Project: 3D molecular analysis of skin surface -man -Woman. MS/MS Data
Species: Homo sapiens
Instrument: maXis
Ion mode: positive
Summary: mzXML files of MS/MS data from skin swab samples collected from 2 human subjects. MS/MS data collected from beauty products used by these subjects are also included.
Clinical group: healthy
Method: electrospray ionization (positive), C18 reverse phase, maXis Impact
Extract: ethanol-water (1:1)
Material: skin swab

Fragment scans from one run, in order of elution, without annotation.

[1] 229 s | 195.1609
mz | intensity
96.0859 | 74
102.9470 | 33
104.0320 | 46
105.0697 | 91
106.0735 | 75
109.0596 | 77
133.0887 | 51
141.8351 | 65
142.9796 | 72
161.9098 | 98
166.0708 | 100
166.9232 | 77
175.9736 | 81
177.1634 | 74
178.9583 | 68
180.9255 | 82
184.0273 | 70
186.0790 | 61
187.1119 | 14
193.0621 | 32
193.0815 | 56
193.1174 | 32

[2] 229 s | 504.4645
mz | intensity
166.0887 | 53
177.1088 | 82
185.0815 | 56
188.1027 | 56
199.1208 | 52
210.1166 | 51
221.1363 | 55
230.1543 | 51
232.1221 | 49
235.7850 | 57
243.1439 | 49
265.1626 | 100
266.1620 | 56
287.1761 | 51
322.1877 | 69
324.1694 | 60
353.7179 | 52
385.2108 | 61
386.1642 | 61
488.1859 | 49
489.0347 | 51
496.6058 | 58
496.9828 | 52
497.4043 | 53

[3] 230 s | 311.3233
mz | intensity
94.0739 | 54
105.0697 | 40
109.0991 | 81
123.1150 | 49
125.0972 | 46
133.0992 | 43
141.0896 | 46
153.0930 | 39
155.1805 | 51
163.0511 | 41
165.0901 | 39
167.0723 | 52
171.1008 | 47
173.1422 | 48
176.1478 | 42
184.0867 | 60
193.1578 | 100
199.0437 | 45
201.0531 | 40
211.1672 | 94
221.0394 | 41
225.0989 | 49
233.1221 | 50
234.1927 | 44
248.0709 | 44
249.0622 | 62
253.1422 | 50
271.0963 | 48
275.2003 | 68
277.2143 | 51
281.1074 | 45
291.0521 | 62
292.2040 | 41
293.2145 | 49
309.1223 | 43
309.1589 | 40

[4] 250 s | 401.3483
mz | intensity
121.1005 | 75
133.0895 | 73
141.8985 | 77
143.1075 | 55
157.0824 | 57
183.0696 | 72
194.1217 | 51
202.0609 | 45
209.1133 | 64
213.1087 | 100
216.1082 | 56
226.0783 | 56
227.1277 | 75
229.1915 | 51
236.0805 | 48
245.1390 | 56
249.1021 | 63
254.1459 | 45
255.1016 | 67
262.1058 | 45
263.1506 | 56
277.1437 | 67
306.1546 | 45
323.1229 | 47
331.1049 | 51
339.0780 | 49
364.1852 | 60
365.1617 | 63
365.1959 | 47
367.2369 | 45
369.2415 | 59
386.2840 | 63
387.1370 | 53
390.1654 | 56
399.1979 | 53
399.3058 | 51

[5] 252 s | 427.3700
mz | intensity
105.0324 | 28
125.0961 | 26
132.9998 | 32
164.0428 | 29
165.0919 | 40
174.0144 | 26
182.0666 | 41
187.1328 | 28
192.0754 | 30
201.1283 | 27
219.0607 | 26
226.1499 | 27
237.0382 | 30
243.3010 | 26
247.0679 | 30
260.0960 | 28
261.0950 | 26
287.1364 | 35
303.1328 | 42
309.2118 | 25
355.1172 | 32
356.2167 | 28
369.1303 | 26
377.1094 | 34
378.2424 | 30
380.6688 | 31
392.2509 | 28
393.2339 | 27
395.3584 | 30
396.2689 | 26
399.1220 | 26
407.1876 | 32
413.2126 | 28
416.1645 | 27
425.2493 | 100
425.2888 | 41

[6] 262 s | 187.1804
mz | intensity
108.0807 | 62
125.0964 | 91
128.9784 | 27
129.0553 | 78
141.0963 | 100
143.9946 | 51
144.0901 | 87
144.9944 | 96
145.1000 | 71
145.9351 | 73
146.1034 | 87
163.9386 | 95

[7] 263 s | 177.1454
mz | intensity
113.0685 | 79
133.0986 | 63
139.0170 | 60
140.9567 | 33
147.0428 | 90
158.1136 | 63
158.9629 | 100
159.1185 | 69
165.1329 | 71
175.1266 | 100

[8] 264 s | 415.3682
mz | intensity
109.0987 | 43
117.0662 | 41
131.0565 | 54
147.1031 | 36
159.1586 | 40
171.0993 | 49
172.1193 | 56
180.9997 | 38
192.0783 | 36
196.8676 | 40
209.1219 | 40
211.1380 | 44
222.1552 | 51
225.2622 | 36
227.1278 | 100
242.2037 | 33
251.0624 | 45
252.3156 | 37
253.1476 | 40
257.1523 | 37
263.0860 | 38
263.1312 | 38
267.1097 | 55
279.1214 | 33
289.1158 | 44
304.1316 | 50
312.1616 | 39
325.1039 | 33
335.2307 | 41
339.1329 | 41
385.1272 | 46
395.2401 | 34
397.2228 | 37
398.1609 | 38
398.2379 | 43
399.2296 | 38

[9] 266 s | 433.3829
mz | intensity
97.1006 | 7
99.0851 | 10
111.0801 | 8
114.0993 | 7
121.1028 | 7
126.0999 | 8
152.0505 | 10
171.0977 | 7
186.1219 | 9
189.0434 | 7
205.0846 | 7
227.1270 | 35
228.1318 | 7
235.0973 | 8
245.1369 | 28
246.1376 | 16
248.0106 | 7
278.1784 | 10
301.1792 | 8
311.2240 | 7
314.8184 | 7
321.1091 | 10
333.1722 | 7
395.2128 | 7
397.2215 | 28
398.2239 | 22
403.1398 | 11
413.2867 | 7
414.2824 | 10
415.2305 | 100
416.2289 | 13
417.2358 | 7
418.2487 | 8
430.0010 | 8
431.2372 | 12
431.2935 | 10

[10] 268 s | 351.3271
mz | intensity
95.0857 | 46
105.0346 | 40
105.0795 | 70
144.0804 | 54
149.8088 | 52
151.1048 | 17
153.0654 | 71
160.1317 | 65
186.0784 | 54
188.1525 | 42
193.1168 | 48
237.1151 | 50
241.0842 | 15
250.2246 | 43
257.0727 | 39
291.1564 | 33
301.2239 | 60
309.6672 | 19
313.0097 | 14
327.1163 | 32
331.1521 | 45
333.2338 | 29
335.1909 | 45
335.2710 | 24
349.1064 | 24
349.1972 | 100
349.2309 | 50

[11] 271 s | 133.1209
mz | intensity
104.0480 | 80
113.9612 | 100
116.0695 | 71
116.1017 | 73

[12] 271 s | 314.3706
mz | intensity
93.0574 | 15
107.0633 | 11
119.0316 | 11
119.0815 | 24
121.0989 | 12
123.1147 | 14
130.9816 | 11
135.0064 | 13
145.0879 | 13
156.0564 | 14
163.1092 | 12
169.0634 | 11
179.1389 | 11
181.0562 | 12
195.1777 | 11
225.0775 | 14
233.0639 | 16
238.8436 | 12
238.8743 | 12
241.1400 | 12
248.2353 | 33
249.0836 | 13
250.9304 | 13
254.0955 | 14
256.9932 | 12
259.1733 | 12
267.1427 | 11
267.2435 | 12
277.2117 | 13
278.2464 | 100
279.2508 | 21
280.2267 | 12
280.2601 | 15
281.2135 | 12
296.1931 | 15
296.2614 | 24

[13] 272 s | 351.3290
mz | intensity
91.0548 | 39
147.0768 | 32
153.0213 | 25
159.9154 | 34
167.0668 | 31
185.1352 | 43
190.1174 | 25
203.1374 | 31
215.1327 | 33
249.1496 | 27
293.3405 | 14
294.1590 | 39
304.0315 | 30
308.1428 | 32
313.1931 | 34
332.1816 | 21
335.2209 | 28
349.1514 | 32
349.1925 | 100
349.2263 | 34

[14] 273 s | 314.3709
mz | intensity
97.1104 | 10
100.0799 | 10
107.0900 | 17
148.1185 | 15
149.0621 | 14
149.1301 | 11
151.1097 | 12
165.1228 | 13
179.1122 | 12
193.9999 | 14
195.1721 | 12
197.0884 | 13
197.1499 | 14
211.1324 | 11
213.0798 | 13
216.0966 | 12
220.0045 | 12
228.1024 | 12
231.1357 | 12
248.2377 | 25
249.2153 | 10
249.2373 | 12
251.1919 | 15
255.0127 | 10
257.1142 | 11
263.1992 | 10
270.0677 | 15
276.2266 | 15
277.1803 | 10
277.2135 | 11
278.2450 | 100
278.3044 | 10
279.2481 | 31
281.0798 | 10
296.2569 | 19
312.2216 | 12

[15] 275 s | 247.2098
mz | intensity
158.9504 | 88
172.9767 | 57
175.0845 | 100
175.9333 | 85
191.0979 | 57
203.1371 | 67
205.0873 | 25
208.1390 | 67
209.8045 | 83
210.1533 | 67
211.0803 | 60
214.1791 | 15
226.1172 | 95
227.1177 | 73
227.1777 | 63
245.0331 | 47
245.0917 | 55
245.1359 | 53
245.1889 | 55

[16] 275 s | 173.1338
mz | intensity
108.0868 | 89
112.0005 | 56
116.9694 | 76
121.1005 | 67
130.0108 | 82
132.0036 | 100
139.0192 | 69
158.1161 | 84
159.1386 | 84
171.0612 | 55

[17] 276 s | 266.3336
mz | intensity
123.0770 | 64
123.1168 | 100
144.9990 | 88
162.1169 | 97
175.0398 | 80
175.0687 | 76
206.9236 | 58
216.0380 | 81
223.1083 | 59
233.0635 | 37
233.2185 | 64
234.2253 | 83
241.8014 | 49
242.0521 | 85
247.1745 | 59
248.2392 | 97
249.2309 | 56
250.8135 | 63
251.1161 | 76
259.1313 | 86
264.2331 | 64

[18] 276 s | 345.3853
mz | intensity
75.8903 | 26
109.0987 | 33
121.0655 | 35
125.0562 | 25
137.0974 | 31
163.0836 | 29
171.0950 | 33
172.9479 | 11
183.0319 | 26
200.1055 | 24
208.1390 | 31
215.0623 | 23
217.1860 | 17
226.2136 | 100
227.2207 | 20
228.9686 | 17
245.1857 | 20
247.8851 | 25
252.0945 | 32
275.0013 | 17
275.1862 | 20
287.1603 | 33
288.1694 | 31
295.2175 | 15
307.0849 | 25
309.2051 | 16
310.2802 | 15
311.2343 | 27
312.2250 | 17
326.1416 | 24
328.1967 | 18
328.2818 | 25
334.1424 | 25

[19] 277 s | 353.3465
mz | intensity
94.0118 | 28
153.1491 | 22
184.1670 | 22
191.0870 | 30
196.1760 | 38
201.0101 | 30
211.0717 | 24
217.1157 | 34
234.2163 | 28
241.0903 | 28
249.1493 | 21
256.8717 | 22
259.0833 | 33
277.1438 | 29
291.1530 | 24
291.1903 | 16
293.1664 | 24
295.1430 | 35
297.1798 | 7
302.1847 | 24
305.2050 | 24
310.0560 | 24
314.2888 | 26
326.1381 | 30
327.0731 | 24
335.2173 | 32
337.2350 | 23
351.2122 | 100
351.2868 | 24

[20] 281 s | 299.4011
mz | intensity
107.0571 | 5
113.0940 | 21
127.1096 | 21
133.0666 | 30
161.0899 | 15
195.1712 | 21
215.0420 | 22
221.2191 | 22
229.0801 | 23
240.2328 | 100
241.2356 | 18
242.1512 | 16
256.1261 | 30
257.2446 | 50
259.1058 | 22
262.2509 | 16
266.2493 | 22
275.0872 | 18
275.2490 | 18

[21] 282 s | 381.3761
mz | intensity
120.0866 | 93
165.1329 | 52
167.0639 | 74
183.1368 | 61
189.1334 | 85
218.1136 | 96
223.0993 | 91
227.1746 | 83
249.9821 | 93
253.0589 | 67
265.1505 | 89
267.2658 | 63
273.1894 | 91
291.1629 | 67
303.1573 | 68
309.1700 | 52
323.2516 | 70
324.9854 | 37
335.2052 | 56
341.1696 | 57
342.1553 | 17
345.2133 | 80
357.4385 | 22
360.1220 | 46
361.1461 | 100
363.2667 | 65
364.2040 | 57
378.7730 | 43
379.1960 | 80

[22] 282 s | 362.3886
mz | intensity
119.0835 | 26
125.0539 | 29
126.0461 | 19
157.0919 | 27
167.0716 | 26
168.0710 | 28
171.0949 | 21
171.1158 | 27
198.7875 | 22
204.0797 | 24
205.1242 | 28
230.0990 | 26
233.2275 | 20
240.2319 | 100
250.0828 | 21
257.1012 | 19
271.2033 | 22
274.9583 | 30
282.6998 | 35
284.1671 | 20
301.2928 | 20
307.2775 | 39
311.7188 | 20
315.1075 | 24
317.0603 | 28
317.8864 | 20
323.1837 | 23
325.2330 | 22
327.2312 | 31
332.1593 | 23
342.1995 | 26
344.1826 | 31
345.2688 | 22
347.1978 | 27
348.0399 | 29
360.2126 | 20

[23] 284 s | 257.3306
mz | intensity
79.0621 | 60
125.0852 | 43
166.0882 | 38
167.1412 | 57
179.1095 | 82
191.1035 | 52
193.1914 | 54
218.9933 | 54
219.1994 | 62
221.1895 | 65
229.7944 | 89
230.2411 | 63
233.1456 | 100
236.0715 | 71
239.1511 | 68
255.0985 | 68
255.1430 | 62
255.1875 | 66
255.2320 | 48

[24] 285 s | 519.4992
mz | intensity
112.9903 | 43
130.0631 | 42
133.1194 | 64
156.0935 | 69
164.1118 | 48
177.1151 | 64
178.1149 | 51
207.7861 | 77
225.1280 | 63
278.2281 | 43
281.1431 | 52
287.1267 | 39
298.1651 | 36
317.7944 | 58
327.1595 | 58
327.9373 | 57
329.1672 | 38
333.1684 | 57
348.1812 | 74
381.6872 | 55
395.1375 | 58
398.1495 | 50
417.2399 | 36
419.2827 | 47
433.0761 | 57
458.2094 | 41
458.2989 | 42
478.2162 | 38
485.2781 | 42
495.1641 | 36
499.3038 | 36
501.2665 | 57
503.2911 | 53
505.3645 | 52
517.2798 | 41
517.3124 | 100

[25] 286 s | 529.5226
mz | intensity
102.0683 | 100
116.0308 | 47
127.0804 | 43
133.0850 | 50
135.0802 | 51
144.0780 | 60
146.0889 | 54
147.0935 | 52
166.0933 | 70
174.0645 | 53
177.0542 | 52
177.1110 | 96
181.1283 | 55
199.0262 | 46
223.1559 | 43
224.8594 | 60
226.0634 | 46
228.1354 | 57
236.0011 | 52
240.1397 | 43
245.1515 | 49
249.0582 | 42
291.1394 | 45
329.2033 | 49
334.2189 | 45
335.2127 | 52
347.1498 | 61
352.1877 | 82
357.2432 | 47
398.0063 | 41
416.1879 | 58
452.2361 | 57
477.3289 | 46
493.3510 | 43
498.2062 | 42
511.3355 | 45

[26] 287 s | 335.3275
mz | intensity
109.0988 | 100
109.1362 | 13
173.1063 | 85
173.1365 | 72
177.1099 | 26
198.0394 | 54
209.1480 | 91
217.1158 | 57
231.1025 | 91
234.0916 | 59
244.2242 | 22
277.2036 | 80
277.2433 | 63
279.2281 | 65
280.2265 | 74
281.1633 | 37
317.2804 | 59
323.7638 | 78
325.1509 | 72
329.1710 | 11
333.1650 | 93
333.2019 | 57

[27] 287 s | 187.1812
mz | intensity
100.9297 | 70
104.0398 | 98
113.9611 | 70
125.0964 | 71
125.9837 | 81
145.1645 | 29
154.0617 | 100

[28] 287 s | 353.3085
mz | intensity
109.0967 | 66
137.0556 | 79
150.1110 | 100
158.9631 | 65
177.1311 | 84
177.1497 | 31
178.9365 | 31
179.0004 | 71
182.0240 | 84
198.0898 | 74
201.1654 | 61
226.1174 | 50
239.9703 | 8
243.9288 | 73
249.0992 | 87
249.1840 | 66
251.9557 | 68
260.9444 | 60
261.2242 | 69
283.9561 | 31
293.1700 | 61
295.2690 | 55
301.2206 | 94
333.2086 | 61
335.2093 | 65
335.2348 | 16
336.1899 | 61
342.0012 | 58
346.0091 | 27
351.2076 | 58
351.2774 | 52
351.3371 | 56
351.7027 | 58

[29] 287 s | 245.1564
mz | intensity
120.0845 | 67
121.0634 | 78
138.1175 | 82
149.0621 | 18
152.0162 | 50
154.1259 | 47
159.0132 | 78
161.0951 | 23
169.0633 | 67
179.0164 | 100
180.0401 | 72
184.1131 | 98
186.1002 | 100
189.1036 | 75
191.0211 | 73
214.0948 | 85
217.1657 | 62
227.1269 | 68

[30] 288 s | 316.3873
mz | intensity
109.0987 | 20
111.0862 | 26
115.0554 | 25
124.0347 | 17
137.0996 | 23
139.9803 | 21
151.1120 | 18
152.0650 | 20
153.1022 | 24
157.0270 | 29
159.1159 | 20
186.0104 | 17
190.1555 | 19
207.9093 | 17
209.0445 | 21
227.0936 | 21
233.2092 | 23
244.0528 | 16
250.2622 | 26
251.1948 | 19
251.2610 | 28
255.1046 | 23
257.0182 | 19
259.0351 | 19
259.0863 | 17
259.1344 | 17
278.3440 | 19
278.7425 | 18
279.1960 | 43
280.2652 | 100
281.2635 | 55
292.0599 | 20
297.2049 | 27
298.3160 | 21
299.2791 | 19
301.0855 | 18
